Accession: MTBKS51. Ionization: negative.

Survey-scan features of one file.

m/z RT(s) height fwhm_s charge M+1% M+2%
581.191 232 3.5e1 3 - - -
183.019 233 1.1e1 5 - - -
170.838 233 1.5e1 3 - - -
755.205 234 6.8e1 5 - - -
137.007 234 3.5e1 3 - - -
172.833 234 1.9e1 4 - - -
579.985 234 1.2e1 6 - - -
475.043 235 6.1e1 3 - - -
499.056 235 3.7e1 3 - - -
956.122 235 3.2e1 3 - - -
571.990 235 2.9e1 3 - - -
934.117 235 2.7e1 4 - - -
532.984 235 2.7e1 3 - - -
712.113 235 2.4e1 4 - - -
1175.308 235 1.5e1 3 - - -
511.057 235 7.0e1 3 - - -
862.157 235 6.1e1 3 - - -
576.992 235 4.9e1 4 - - -
573.983 235 2.7e1 3 - - -
152.897 235 2.1e1 5 - - -
557.017 236 3.1e1 4 - - -
429.145 236 2.7e1 4 - - -
102.948 236 1.5e1 6 - - -
403.123 236 1.3e1 4 - - -
103.920 237 8.1e0 5 - - -
372.041 237 1.6e1 5 - - -
168.835 237 1.5e1 7 - - -
341.107 238 5.0e1 3 - - -
577.152 238 4.7e1 4 - - -
325.097 238 6.9e1 3 - - -
793.203 238 3.9e1 3 - - -
523.192 238 1.7e1 3 - - -
891.104 238 1.5e1 6 - - -
600.965 238 1.5e1 7 - - -
134.872 238 1.5e1 6 - - -
829.125 238 1.2e1 4 - - -
843.142 238 1.2e1 3 - - -
165.054 238 1.2e1 5 - - -
439.032 239 5.8e1 4 - - -
530.033 239 5.3e1 5 - - -
769.215 239 4.3e1 3 - - -
427.095 239 3.6e1 4 - - -
860.128 239 2.1e1 2 - - -
624.187 239 1.7e1 3 - - -
610.999 239 7.1e0 4 - - -
209.046 239 4.9e1 3 - - -
455.091 239 3.8e1 5 - - -
191.034 240 4.9e1 3 - - -
858.146 240 1.0e1 3 - - -
608.169 240 1.0e1 2 - - -
170.829 240 1.5e1 4 - - -
161.045 241 4.2e1 4 - - -
113.026 241 1.4e1 4 - - -
117.933 241 1.0e1 4 - - -
552.179 242 2.3e1 3 - - -
183.019 242 1.5e1 5 - - -
102.946 242 1.2e1 4 - - -
973.374 242 8.1e0 3 - - -
505.170 243 3.3e1 4 - - -
811.290 243 1.7e1 3 1 59 -
880.324 243 8.1e0 6 - - -
134.985 243 8.1e0 5 - - -
534.080 243 7.1e0 4 - - -
381.082 244 1.9e1 4 - - -
422.066 244 8.1e0 2 - - -
190.025 245 1.0e1 6 - - -
206.974 245 9.0e0 4 - - -
162.891 245 8.1e0 5 - - -
117.931 245 1.1e1 7 - - -
174.834 245 8.1e0 3 - - -
747.257 246 4.6e1 8 1 28 -
152.903 246 9.1e0 3 - - -
609.181 246 1.1e1 3 - - -
132.872 246 1.1e1 4 - - -
173.870 247 1.2e1 7 - - -
103.922 247 1.2e1 6 - - -
533.171 248 5.8e1 4 - - -
447.056 248 2.3e1 5 - - -
567.143 248 1.6e1 4 2 62 -
683.254 248 1.5e1 4 - - -
478.069 248 8.1e0 5 - - -
433.208 249 2.3e1 4 - - -
223.059 250 1.8e1 5 - - -
477.053 251 2.6e1 5 - - -
206.971 251 9.1e0 4 - - -
134.864 251 1.5e1 4 - - -
103.919 251 1.0e1 10 - - -
183.015 252 1.5e1 4 - - -
149.024 252 1.2e1 3 - - -
170.833 252 1.6e1 7 - - -
115.002 252 1.5e1 3 - - -
152.048 252 8.1e0 3 - - -
163.040 253 2.0e1 3 - - -
116.928 253 4.4e1 21 - - -
100.932 253 9.1e0 5 - - -
172.832 254 1.3e1 8 - - -
146.936 254 1.3e1 6 - - -
747.239 254 3.1e1 5 - - -
591.258 255 4.0e1 2 - - -
102.949 255 2.5e1 16 - - -
